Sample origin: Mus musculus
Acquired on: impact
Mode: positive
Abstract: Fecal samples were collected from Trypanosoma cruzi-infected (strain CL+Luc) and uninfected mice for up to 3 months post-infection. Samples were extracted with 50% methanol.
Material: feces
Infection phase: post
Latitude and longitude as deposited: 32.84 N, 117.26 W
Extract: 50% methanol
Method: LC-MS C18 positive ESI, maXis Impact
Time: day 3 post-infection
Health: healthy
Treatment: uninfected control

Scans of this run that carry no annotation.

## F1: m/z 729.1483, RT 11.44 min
mz 706.1502 intens 100
mz 706.4849 intens 98
mz 706.8195 intens 66
mz 707.1547 intens 37
mz 707.4850 intens 15
mz 707.8235 intens 5
mz 725.4923 intens 12
mz 725.8290 intens 16
mz 726.1635 intens 9
mz 726.4949 intens 5

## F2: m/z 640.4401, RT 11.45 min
mz 117.0958 intens 100
mz 389.2474 intens 58
mz 409.2675 intens 84
mz 438.2908 intens 79
mz 460.3061 intens 81
mz 461.2856 intens 58
mz 467.3040 intens 80
mz 496.3270 intens 83
mz 525.3496 intens 69
mz 621.4117 intens 64

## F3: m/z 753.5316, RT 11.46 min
mz 117.0954 intens 85
mz 419.2632 intens 66
mz 424.2737 intens 65
mz 438.2894 intens 75
mz 453.2934 intens 77
mz 482.3153 intens 80
mz 511.3382 intens 68
mz 706.1526 intens 79
mz 706.4848 intens 100
mz 709.4676 intens 66

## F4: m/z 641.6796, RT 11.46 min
mz 117.0963 intens 5
mz 389.2447 intens 4
mz 438.2894 intens 4
mz 447.2868 intens 4
mz 460.3007 intens 4
mz 467.3083 intens 4
mz 468.3070 intens 3
mz 505.3278 intens 4
mz 554.3765 intens 4
mz 641.6787 intens 100

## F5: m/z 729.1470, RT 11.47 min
mz 706.1504 intens 95
mz 706.4851 intens 100
mz 706.8204 intens 69
mz 707.1529 intens 33
mz 707.4869 intens 12
mz 725.4960 intens 18
mz 725.8352 intens 28
mz 726.1662 intens 15
mz 726.5016 intens 9
mz 727.4759 intens 6

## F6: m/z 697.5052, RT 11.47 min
mz 117.0951 intens 100
mz 175.1368 intens 77
mz 389.2512 intens 71
mz 409.2689 intens 80
mz 438.2910 intens 97
mz 447.2927 intens 94
mz 467.3103 intens 73
mz 496.3305 intens 72
mz 505.3333 intens 74
mz 621.4208 intens 63

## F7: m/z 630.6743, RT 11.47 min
mz 117.0944 intens 4
mz 226.9549 intens 7
mz 233.1775 intens 3
mz 380.2508 intens 4
mz 402.2570 intens 4
mz 496.3350 intens 5
mz 505.3340 intens 4
mz 547.3636 intens 4
mz 627.4124 intens 3
mz 630.6716 intens 100

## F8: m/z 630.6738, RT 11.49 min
mz 87.0492 intens 5
mz 117.0950 intens 4
mz 158.9688 intens 7
mz 226.9559 intens 13
mz 409.2671 intens 5
mz 431.2831 intens 4
mz 438.2905 intens 5
mz 577.3813 intens 5
mz 621.4232 intens 4
mz 630.6741 intens 100

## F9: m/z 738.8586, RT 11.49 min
mz 117.0954 intens 28
mz 447.2920 intens 24
mz 460.3047 intens 26
mz 720.8315 intens 30
mz 721.1655 intens 42
mz 735.4547 intens 22
mz 735.5059 intens 51
mz 735.8361 intens 100
mz 736.1766 intens 54
mz 736.5056 intens 37

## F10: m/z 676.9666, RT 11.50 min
mz 133.0919 intens 30
mz 175.1360 intens 31
mz 446.2893 intens 27
mz 468.3017 intens 25
mz 613.4103 intens 25
mz 674.4458 intens 65
mz 674.7045 intens 86
mz 674.9521 intens 100
mz 675.2057 intens 39
mz 675.4531 intens 52

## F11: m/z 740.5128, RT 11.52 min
mz 117.0967 intens 5
mz 438.2934 intens 5
mz 460.3055 intens 5
mz 467.3133 intens 6
mz 489.3248 intens 5
mz 518.3476 intens 5
mz 720.8328 intens 6
mz 721.1630 intens 6
mz 737.5048 intens 5
mz 740.5121 intens 100

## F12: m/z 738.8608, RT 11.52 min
mz 117.0956 intens 69
mz 431.2856 intens 87
mz 438.2930 intens 96
mz 460.3044 intens 77
mz 489.3264 intens 69
mz 563.3783 intens 65
mz 735.5068 intens 100
mz 735.8396 intens 99
mz 736.1749 intens 82
mz 736.4958 intens 67

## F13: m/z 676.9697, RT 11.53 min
mz 117.0966 intens 52
mz 175.1364 intens 45
mz 497.3248 intens 43
mz 504.3293 intens 43
mz 526.3466 intens 56
mz 674.4544 intens 93
mz 674.6993 intens 100
mz 674.9553 intens 82
mz 675.2009 intens 69
mz 676.9656 intens 52

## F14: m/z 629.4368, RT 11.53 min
mz 158.9676 intens 84
mz 226.9564 intens 63
mz 380.2437 intens 50
mz 389.2511 intens 50
mz 425.2692 intens 68
mz 467.3139 intens 48
mz 467.8140 intens 46
mz 496.3376 intens 57
mz 525.3550 intens 100
mz 547.3716 intens 58

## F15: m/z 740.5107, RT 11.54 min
mz 409.2694 intens 5
mz 431.2833 intens 5
mz 433.2783 intens 4
mz 438.2921 intens 6
mz 447.2941 intens 4
mz 460.3015 intens 5
mz 467.3114 intens 5
mz 496.3334 intens 4
mz 737.5040 intens 6
mz 740.5106 intens 100

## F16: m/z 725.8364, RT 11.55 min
mz 409.2704 intens 9
mz 438.2938 intens 9
mz 447.2947 intens 7
mz 467.3126 intens 9
mz 496.3334 intens 8
mz 706.1542 intens 34
mz 706.4867 intens 36
mz 706.8230 intens 20
mz 707.1605 intens 9
mz 725.8347 intens 100

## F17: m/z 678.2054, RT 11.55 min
mz 175.1362 intens 5
mz 403.2558 intens 6
mz 410.2635 intens 5
mz 439.2802 intens 6
mz 447.2852 intens 5
mz 505.3264 intens 5
mz 526.3431 intens 5
mz 534.3415 intens 5
mz 675.9471 intens 6
mz 678.2042 intens 100

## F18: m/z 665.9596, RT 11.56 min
mz 99.0876 intens 24
mz 226.9559 intens 41
mz 417.2664 intens 31
mz 467.3073 intens 27
mz 525.3527 intens 25
mz 663.4436 intens 64
mz 663.6932 intens 100
mz 663.9428 intens 62
mz 664.1979 intens 40
mz 665.9593 intens 43

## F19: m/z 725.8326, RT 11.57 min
mz 409.2684 intens 8
mz 438.2881 intens 8
mz 447.2946 intens 7
mz 467.3099 intens 11
mz 496.3299 intens 8
mz 679.4586 intens 7
mz 706.1492 intens 19
mz 706.4845 intens 21
mz 706.8177 intens 12
mz 725.8316 intens 100

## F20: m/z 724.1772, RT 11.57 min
mz 438.2888 intens 31
mz 447.2920 intens 25
mz 467.3068 intens 26
mz 679.4586 intens 22
mz 706.1465 intens 41
mz 706.4844 intens 44
mz 720.8243 intens 82
mz 721.1598 intens 100
mz 721.4940 intens 79
mz 721.8283 intens 35

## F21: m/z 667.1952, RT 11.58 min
mz 226.9558 intens 7
mz 388.2438 intens 5
mz 417.2626 intens 6
mz 482.3127 intens 6
mz 496.3297 intens 5
mz 519.3335 intens 5
mz 663.6959 intens 8
mz 663.9427 intens 8
mz 664.1935 intens 7
mz 667.1959 intens 100

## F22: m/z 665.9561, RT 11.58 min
mz 133.0918 intens 38
mz 158.9681 intens 38
mz 226.9555 intens 81
mz 468.3023 intens 39
mz 612.4070 intens 39
mz 663.4495 intens 74
mz 663.6942 intens 100
mz 663.9387 intens 68
mz 664.1908 intens 50
mz 665.9498 intens 63

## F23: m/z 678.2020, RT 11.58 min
mz 157.1242 intens 5
mz 438.2897 intens 5
mz 447.2869 intens 7
mz 460.3035 intens 5
mz 467.3056 intens 5
mz 489.3141 intens 5
mz 496.8313 intens 5
mz 621.4060 intens 5
mz 675.4386 intens 4
mz 678.2012 intens 100

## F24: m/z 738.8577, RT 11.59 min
mz 117.0953 intens 100
mz 409.2692 intens 91
mz 431.2815 intens 100
mz 438.2886 intens 85
mz 447.2948 intens 83
mz 460.3040 intens 94
mz 467.3118 intens 93
mz 489.3228 intens 96
mz 491.3169 intens 84
mz 518.3447 intens 81

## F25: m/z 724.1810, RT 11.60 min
mz 409.2698 intens 50
mz 438.2903 intens 49
mz 447.2944 intens 61
mz 467.3107 intens 57
mz 496.3315 intens 52
mz 621.4183 intens 46
mz 679.4607 intens 50
mz 720.8266 intens 70
mz 721.1592 intens 100
mz 721.4958 intens 72

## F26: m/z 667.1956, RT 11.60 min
mz 226.9540 intens 5
mz 395.2502 intens 4
mz 438.2855 intens 4
mz 453.2945 intens 4
mz 467.3081 intens 5
mz 496.3301 intens 4
mz 505.3321 intens 4
mz 525.3502 intens 4
mz 526.3381 intens 4
mz 667.1973 intens 100

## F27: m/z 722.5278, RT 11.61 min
mz 380.2491 intens 65
mz 409.2691 intens 76
mz 438.2889 intens 88
mz 447.2936 intens 85
mz 467.3104 intens 92
mz 496.3308 intens 85
mz 505.3337 intens 68
mz 621.4185 intens 67
mz 679.4606 intens 75
mz 720.8255 intens 100

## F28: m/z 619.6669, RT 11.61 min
mz 438.2889 intens 8
mz 447.2968 intens 4
mz 461.2947 intens 5
mz 496.3333 intens 7
mz 496.8355 intens 5
mz 525.3562 intens 6
mz 573.3578 intens 4
mz 617.4040 intens 7
mz 617.9044 intens 6
mz 619.6655 intens 100

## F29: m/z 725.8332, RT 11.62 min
mz 409.2688 intens 7
mz 438.2898 intens 9
mz 447.2940 intens 7
mz 467.3109 intens 8
mz 496.3314 intens 7
mz 505.3352 intens 6
mz 563.3770 intens 6
mz 621.4178 intens 6
mz 679.4597 intens 7
mz 725.8336 intens 100

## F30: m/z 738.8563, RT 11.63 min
mz 117.0955 intens 82
mz 175.1368 intens 79
mz 431.2799 intens 92
mz 438.2900 intens 100
mz 460.3018 intens 88
mz 467.3105 intens 76
mz 489.3224 intens 98
mz 679.4591 intens 77
mz 736.7424 intens 78
mz 736.9934 intens 78

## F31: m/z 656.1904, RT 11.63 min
mz 99.0855 intens 4
mz 446.2877 intens 4
mz 453.2934 intens 4
mz 482.3185 intens 4
mz 504.3263 intens 6
mz 652.6855 intens 6
mz 652.9366 intens 7
mz 653.1863 intens 4
mz 654.4241 intens 4
mz 656.1909 intens 100

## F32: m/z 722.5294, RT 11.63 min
mz 380.2485 intens 65
mz 409.2690 intens 91
mz 438.2907 intens 100
mz 447.2938 intens 82
mz 467.3103 intens 94
mz 496.3316 intens 85
mz 505.3360 intens 71
mz 563.3773 intens 69
mz 621.4186 intens 77
mz 679.4590 intens 81

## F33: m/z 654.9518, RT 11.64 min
mz 117.0956 intens 30
mz 467.3066 intens 30
mz 511.3427 intens 34
mz 540.3602 intens 32
mz 555.3712 intens 32
mz 652.4344 intens 76
mz 652.6855 intens 100
mz 652.9338 intens 91
mz 653.1875 intens 52
mz 653.4330 intens 35

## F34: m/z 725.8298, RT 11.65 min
mz 409.2667 intens 7
mz 438.2874 intens 7
mz 447.2910 intens 6
mz 467.3078 intens 7
mz 496.3282 intens 6
mz 505.3318 intens 5
mz 525.3486 intens 5
mz 621.4144 intens 5
mz 679.4546 intens 6
mz 725.8293 intens 100

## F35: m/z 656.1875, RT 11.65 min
mz 417.7662 intens 4
mz 431.2810 intens 3
mz 439.2800 intens 3
mz 453.2904 intens 4
mz 460.2973 intens 3
mz 519.3300 intens 4
mz 627.4207 intens 4
mz 652.6907 intens 4
mz 652.9309 intens 4
mz 656.1871 intens 100

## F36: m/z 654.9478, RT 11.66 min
mz 117.0948 intens 54
mz 395.2522 intens 47
mz 409.2686 intens 51
mz 489.3232 intens 48
mz 496.3340 intens 45
mz 540.3600 intens 56
mz 569.3746 intens 51
mz 652.4336 intens 59
mz 652.6817 intens 100
mz 652.9441 intens 55

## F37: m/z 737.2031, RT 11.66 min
mz 117.0949 intens 73
mz 409.2673 intens 72
mz 431.2804 intens 94
mz 433.2751 intens 65
mz 438.2852 intens 74
mz 460.3010 intens 80
mz 467.3065 intens 100
mz 489.3211 intens 84
mz 518.3424 intens 67
mz 723.4821 intens 67

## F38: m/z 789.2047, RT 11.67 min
mz 117.0941 intens 4
mz 417.2649 intens 4
mz 438.2908 intens 4
mz 446.2821 intens 4
mz 447.2888 intens 5
mz 475.3065 intens 4
mz 533.3482 intens 4
mz 740.1678 intens 5
mz 740.4959 intens 5
mz 789.2039 intens 100

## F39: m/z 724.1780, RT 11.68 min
mz 389.2510 intens 67
mz 409.2673 intens 78
mz 438.2885 intens 92
mz 447.2920 intens 92
mz 467.3095 intens 100
mz 496.3298 intens 87
mz 505.3336 intens 80
mz 563.3748 intens 77
mz 621.4161 intens 76
mz 679.4575 intens 92

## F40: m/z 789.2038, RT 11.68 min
mz 99.0851 intens 4
mz 438.2873 intens 4
mz 446.2859 intens 4
mz 447.2897 intens 4
mz 504.3270 intens 4
mz 533.3482 intens 4
mz 725.4908 intens 4
mz 740.1735 intens 5
mz 740.5046 intens 5
mz 789.2049 intens 100

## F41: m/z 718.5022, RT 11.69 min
mz 117.0952 intens 82
mz 389.2520 intens 76
mz 409.2687 intens 77
mz 438.2883 intens 89
mz 447.2934 intens 94
mz 467.3092 intens 88
mz 496.3312 intens 81
mz 505.3331 intens 100
mz 621.4154 intens 76
mz 679.4586 intens 85

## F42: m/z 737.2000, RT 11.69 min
mz 402.2600 intens 69
mz 409.2681 intens 82
mz 431.2803 intens 71
mz 433.2748 intens 66
mz 438.2888 intens 74
mz 460.3022 intens 95
mz 467.3086 intens 100
mz 489.3214 intens 90
mz 496.3300 intens 71
mz 563.3735 intens 66

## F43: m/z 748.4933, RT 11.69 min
mz 725.4960 intens 93
mz 725.8310 intens 100
mz 726.1661 intens 75
mz 726.5001 intens 28
mz 726.8330 intens 13
mz 727.1664 intens 5
mz 744.8362 intens 7
mz 745.1727 intens 8
mz 745.4998 intens 4

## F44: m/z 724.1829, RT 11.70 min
mz 409.2702 intens 73
mz 438.2909 intens 100
mz 447.2951 intens 84
mz 467.3117 intens 89
mz 496.3315 intens 87
mz 505.3354 intens 70
mz 525.3533 intens 71
mz 563.3784 intens 77
mz 621.4197 intens 80
mz 679.4620 intens 87

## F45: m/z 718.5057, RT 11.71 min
mz 117.0960 intens 96
mz 175.1369 intens 80
mz 409.2706 intens 84
mz 438.2902 intens 100
mz 447.2949 intens 95
mz 467.3135 intens 98
mz 496.3327 intens 89
mz 505.3387 intens 81
mz 621.4203 intens 86
mz 679.4620 intens 81

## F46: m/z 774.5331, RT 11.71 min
mz 117.0952 intens 5
mz 409.2668 intens 5
mz 424.2763 intens 4
mz 438.2886 intens 5
mz 453.2953 intens 4
mz 467.3113 intens 4
mz 725.4998 intens 12
mz 725.8340 intens 15
mz 726.1739 intens 8
mz 774.5334 intens 100

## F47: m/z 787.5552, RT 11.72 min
mz 117.0954 intens 100
mz 157.1258 intens 63
mz 175.1379 intens 93
mz 438.2917 intens 81
mz 446.2882 intens 68
mz 447.2952 intens 80
mz 475.3123 intens 78
mz 505.3361 intens 76
mz 562.3727 intens 59
mz 740.1779 intens 67

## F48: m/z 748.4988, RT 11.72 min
mz 725.5007 intens 83
mz 725.8348 intens 100
mz 726.1703 intens 70
mz 726.5048 intens 36
mz 726.8425 intens 13
mz 727.1690 intens 7
mz 744.8405 intens 10
mz 745.1795 intens 12
mz 745.5110 intens 8
mz 745.8410 intens 5

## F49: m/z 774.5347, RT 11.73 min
mz 117.0954 intens 5
mz 409.2714 intens 4
mz 453.2959 intens 6
mz 467.3114 intens 4
mz 482.3172 intens 5
mz 511.3386 intens 5
mz 725.4985 intens 7
mz 725.8349 intens 13
mz 726.1707 intens 8
mz 774.5341 intens 100

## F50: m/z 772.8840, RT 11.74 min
mz 117.0959 intens 45
mz 175.1368 intens 42
mz 453.2970 intens 42
mz 467.3126 intens 46
mz 725.4990 intens 79
mz 725.8364 intens 100
mz 726.1719 intens 62
mz 726.4999 intens 40
mz 769.5262 intens 42
mz 769.8642 intens 44

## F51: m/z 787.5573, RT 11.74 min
mz 115.0807 intens 63
mz 117.0960 intens 100
mz 157.1270 intens 62
mz 175.1375 intens 69
mz 446.2847 intens 63
mz 467.3119 intens 78
mz 475.3093 intens 77
mz 505.3371 intens 63
mz 563.3828 intens 65
mz 740.5100 intens 71

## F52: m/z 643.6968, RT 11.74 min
mz 117.0944 intens 42
mz 438.2922 intens 27
mz 468.3030 intens 39
mz 489.3232 intens 27
mz 511.3423 intens 27
mz 640.4104 intens 90
mz 640.9116 intens 80
mz 641.4256 intens 100
mz 641.6862 intens 40
mz 641.9268 intens 48

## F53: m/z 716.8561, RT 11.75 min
mz 409.2690 intens 37
mz 438.2903 intens 44
mz 447.2939 intens 49
mz 467.3120 intens 51
mz 505.3362 intens 34
mz 563.3768 intens 34
mz 714.4793 intens 77
mz 714.7312 intens 100
mz 714.9794 intens 89
mz 715.2298 intens 62

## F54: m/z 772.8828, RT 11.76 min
mz 117.0962 intens 51
mz 447.2961 intens 42
mz 453.2965 intens 52
mz 482.3162 intens 43
mz 496.3339 intens 41
mz 511.3363 intens 43
mz 725.5016 intens 75
mz 725.8350 intens 100
mz 726.1708 intens 77
mz 737.5044 intens 42

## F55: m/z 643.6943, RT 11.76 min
mz 438.2904 intens 55
mz 467.3125 intens 49
mz 489.3239 intens 36
mz 496.3283 intens 40
mz 525.3522 intens 41
mz 554.3719 intens 36
mz 640.4128 intens 100
mz 640.9148 intens 92
mz 641.4271 intens 69
mz 641.9335 intens 43

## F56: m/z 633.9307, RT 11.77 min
mz 158.9684 intens 19
mz 226.9554 intens 32
mz 540.3669 intens 5
mz 583.3991 intens 7
mz 630.4255 intens 7
mz 630.6719 intens 10
mz 630.9344 intens 11
mz 631.4124 intens 15
mz 632.3957 intens 5
mz 633.9305 intens 100

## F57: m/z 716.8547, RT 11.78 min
mz 117.0956 intens 38
mz 409.2723 intens 31
mz 438.2911 intens 41
mz 447.2960 intens 39
mz 467.3118 intens 46
mz 496.3345 intens 36
mz 714.4775 intens 65
mz 714.7299 intens 100
mz 714.9831 intens 94
mz 715.2305 intens 61

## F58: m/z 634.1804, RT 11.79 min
mz 90.9816 intens 7
mz 158.9680 intens 14
mz 226.9549 intens 27
mz 409.2692 intens 4
mz 467.3089 intens 4
mz 630.6793 intens 4
mz 630.9360 intens 4
mz 631.4080 intens 13
mz 632.4146 intens 4
mz 634.1776 intens 100

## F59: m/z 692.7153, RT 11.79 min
mz 117.0953 intens 7
mz 133.0915 intens 6
mz 446.2873 intens 6
mz 620.4153 intens 7
mz 678.4645 intens 8
mz 679.4589 intens 6
mz 689.2152 intens 12
mz 689.4589 intens 20
mz 689.7195 intens 15
mz 692.7195 intens 100

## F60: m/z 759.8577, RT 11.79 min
mz 117.0955 intens 5
mz 438.2927 intens 7
mz 447.2931 intens 6
mz 460.3018 intens 5
mz 737.5027 intens 5
mz 740.1768 intens 15
mz 740.5121 intens 14
mz 740.8468 intens 8
mz 741.1813 intens 6
mz 759.8586 intens 100
